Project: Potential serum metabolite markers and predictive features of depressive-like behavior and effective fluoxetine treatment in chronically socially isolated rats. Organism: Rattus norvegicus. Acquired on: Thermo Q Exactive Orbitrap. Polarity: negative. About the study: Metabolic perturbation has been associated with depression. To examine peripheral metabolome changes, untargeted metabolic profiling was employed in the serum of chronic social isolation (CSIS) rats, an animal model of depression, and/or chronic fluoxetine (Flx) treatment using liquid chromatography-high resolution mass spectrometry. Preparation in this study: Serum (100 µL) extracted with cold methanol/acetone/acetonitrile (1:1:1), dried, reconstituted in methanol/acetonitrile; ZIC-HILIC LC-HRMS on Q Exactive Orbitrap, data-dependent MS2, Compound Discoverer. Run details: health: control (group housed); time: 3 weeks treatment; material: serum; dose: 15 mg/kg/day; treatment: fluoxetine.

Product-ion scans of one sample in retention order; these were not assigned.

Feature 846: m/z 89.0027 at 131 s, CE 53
71.014 = 100.0 / 72.993 = 20.1 / 87.009 = 78.7

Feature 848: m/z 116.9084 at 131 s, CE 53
55.019 = 17.3 / 73.030 = 100.0 / 99.927 = 1.3

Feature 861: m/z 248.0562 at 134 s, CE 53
91.974 = 89.7 / 116.052 = 75.4 / 128.947 = 49.4 / 144.047 = 100.0 / 174.056 = 69.8 / 179.955 = 49.1 / 248.058 = 51.6

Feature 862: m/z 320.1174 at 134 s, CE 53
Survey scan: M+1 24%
55.849 = 60.8 / 57.379 = 62.9 / 67.616 = 63.4 / 78.283 = 63.5 / 80.883 = 70.6 / 118.710 = 65.6 / 125.104 = 65.7 / 137.787 = 100.0 / 151.336 = 67.0

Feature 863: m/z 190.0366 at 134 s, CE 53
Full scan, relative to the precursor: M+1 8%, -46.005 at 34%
58.795 = 71.8 / 62.115 = 89.7 / 72.802 = 84.8 / 86.297 = 84.3 / 100.042 = 85.0 / 154.819 = 91.6 / 167.769 = 100.0 / 168.643 = 92.1 / 181.643 = 83.5

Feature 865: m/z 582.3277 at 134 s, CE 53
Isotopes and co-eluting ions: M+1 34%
73.030 = 81.7 / 99.073 = 81.4 / 102.963 = 84.9 / 175.921 = 93.7 / 204.859 = 82.1 / 258.916 = 82.8 / 265.216 = 100.0 / 464.297 = 95.8

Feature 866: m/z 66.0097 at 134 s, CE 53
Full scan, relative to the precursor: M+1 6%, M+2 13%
60.648 = 4.4 / 66.010 = 100.0

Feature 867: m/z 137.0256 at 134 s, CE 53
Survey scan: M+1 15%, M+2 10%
59.016 = 11.6 / 77.907 = 11.4 / 93.035 = 100.0 / 104.119 = 11.2

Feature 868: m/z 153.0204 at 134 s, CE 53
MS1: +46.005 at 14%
69.000 = 35.2 / 79.958 = 100.0 / 80.966 = 46.1 / 88.929 = 39.4 / 96.961 = 62.0 / 97.954 = 42.1 / 99.124 = 42.9 / 108.023 = 48.1 / 109.031 = 55.9

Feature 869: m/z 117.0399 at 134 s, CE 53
55.019 = 12.8 / 73.030 = 100.0 / 99.927 = 1.1

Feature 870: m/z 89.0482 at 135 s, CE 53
71.014 = 100.0 / 87.009 = 73.2

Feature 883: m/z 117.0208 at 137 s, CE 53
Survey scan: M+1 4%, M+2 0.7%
55.019 = 15.6 / 59.014 = 1.1 / 73.030 = 100.0 / 99.927 = 1.3 / 117.021 = 4.4

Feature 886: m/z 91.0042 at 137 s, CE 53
53.992 = 62.9 / 55.492 = 75.1 / 56.088 = 88.0 / 61.628 = 96.9 / 61.876 = 72.9 / 71.057 = 75.9 / 78.779 = 100.0

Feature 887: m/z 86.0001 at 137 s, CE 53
51.242 = 14.8 / 57.357 = 15.7 / 62.950 = 16.3 / 73.176 = 15.6 / 86.000 = 100.0

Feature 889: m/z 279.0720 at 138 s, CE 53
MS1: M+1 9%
52.873 = 76.8 / 55.569 = 70.2 / 84.393 = 100.0 / 84.978 = 85.5 / 100.464 = 79.4 / 117.442 = 80.9 / 185.003 = 93.5

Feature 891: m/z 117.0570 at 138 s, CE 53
55.019 = 14.1 / 71.050 = 1.1 / 73.030 = 100.0 / 99.927 = 1.7

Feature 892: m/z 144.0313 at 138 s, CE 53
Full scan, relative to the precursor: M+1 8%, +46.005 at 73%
55.358 = 73.2 / 61.159 = 85.6 / 62.442 = 71.5 / 66.504 = 71.6 / 68.313 = 100.0 / 116.286 = 81.4 / 137.975 = 81.1

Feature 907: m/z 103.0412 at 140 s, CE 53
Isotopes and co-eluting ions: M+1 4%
57.034 = 88.0 / 59.014 = 69.5 / 73.030 = 20.3 / 103.041 = 100.0

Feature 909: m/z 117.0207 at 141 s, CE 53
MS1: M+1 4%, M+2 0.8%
73.029 = 43.5 / 74.033 = 100.0 / 97.989 = 48.9 / 107.954 = 36.7

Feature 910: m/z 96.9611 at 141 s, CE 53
50.302 = 1.2 / 69.245 = 1.5 / 71.659 = 1.5 / 79.958 = 28.8 / 96.961 = 100.0

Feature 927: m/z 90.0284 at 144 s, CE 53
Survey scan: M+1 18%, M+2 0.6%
50.750 = 2.6 / 51.520 = 2.6 / 51.607 = 2.5 / 60.140 = 2.7 / 71.592 = 2.9 / 72.017 = 4.8 / 90.029 = 100.0

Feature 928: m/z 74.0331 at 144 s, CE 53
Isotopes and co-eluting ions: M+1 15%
70.491 = 33.5 / 74.033 = 100.0

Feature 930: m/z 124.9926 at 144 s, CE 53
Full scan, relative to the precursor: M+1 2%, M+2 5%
79.958 = 22.0 / 95.953 = 1.5 / 96.961 = 100.0 / 115.079 = 1.1 / 124.993 = 21.0

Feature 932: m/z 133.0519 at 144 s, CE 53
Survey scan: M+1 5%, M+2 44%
53.757 = 28.2 / 84.753 = 27.4 / 91.975 = 32.6 / 95.102 = 32.6 / 99.927 = 100.0 / 115.329 = 32.9 / 117.253 = 25.8

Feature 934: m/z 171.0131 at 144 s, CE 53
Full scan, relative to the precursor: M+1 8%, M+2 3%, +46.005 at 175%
67.017 = 6.4 / 78.940 = 8.2 / 79.958 = 100.0 / 91.974 = 11.5 / 107.051 = 14.8 / 171.013 = 66.3

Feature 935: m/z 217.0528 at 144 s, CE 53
64.006 = 1.2 / 69.102 = 1.3 / 71.014 = 3.3 / 79.958 = 9.8 / 84.071 = 1.4 / 85.011 = 2.1 / 93.036 = 5.0 / 103.111 = 1.6 / 107.052 = 3.3 / 115.022 = 25.6 / 119.052 = 100.0 / 137.062 = 18.3 / 187.042 = 7.4 / 217.051 = 8.5

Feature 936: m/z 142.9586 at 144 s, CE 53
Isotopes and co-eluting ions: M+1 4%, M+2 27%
113.030 = 53.2 / 128.002 = 57.7 / 131.986 = 56.3 / 142.958 = 100.0

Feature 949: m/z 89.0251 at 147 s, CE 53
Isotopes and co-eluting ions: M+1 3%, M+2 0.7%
71.014 = 3.0 / 87.009 = 1.7 / 89.025 = 100.0

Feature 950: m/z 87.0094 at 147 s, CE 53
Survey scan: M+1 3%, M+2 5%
51.908 = 12.7 / 51.999 = 11.6 / 55.920 = 12.1 / 58.080 = 11.5 / 61.037 = 12.3 / 61.896 = 12.7 / 65.049 = 12.7 / 68.984 = 14.9 / 71.091 = 12.2 / 71.101 = 15.1 / 78.003 = 13.4 / 87.009 = 100.0

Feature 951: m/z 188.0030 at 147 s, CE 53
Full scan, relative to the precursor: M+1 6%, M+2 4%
79.958 = 93.7 / 107.039 = 20.8 / 108.047 = 100.0 / 116.052 = 1.1 / 188.003 = 21.6
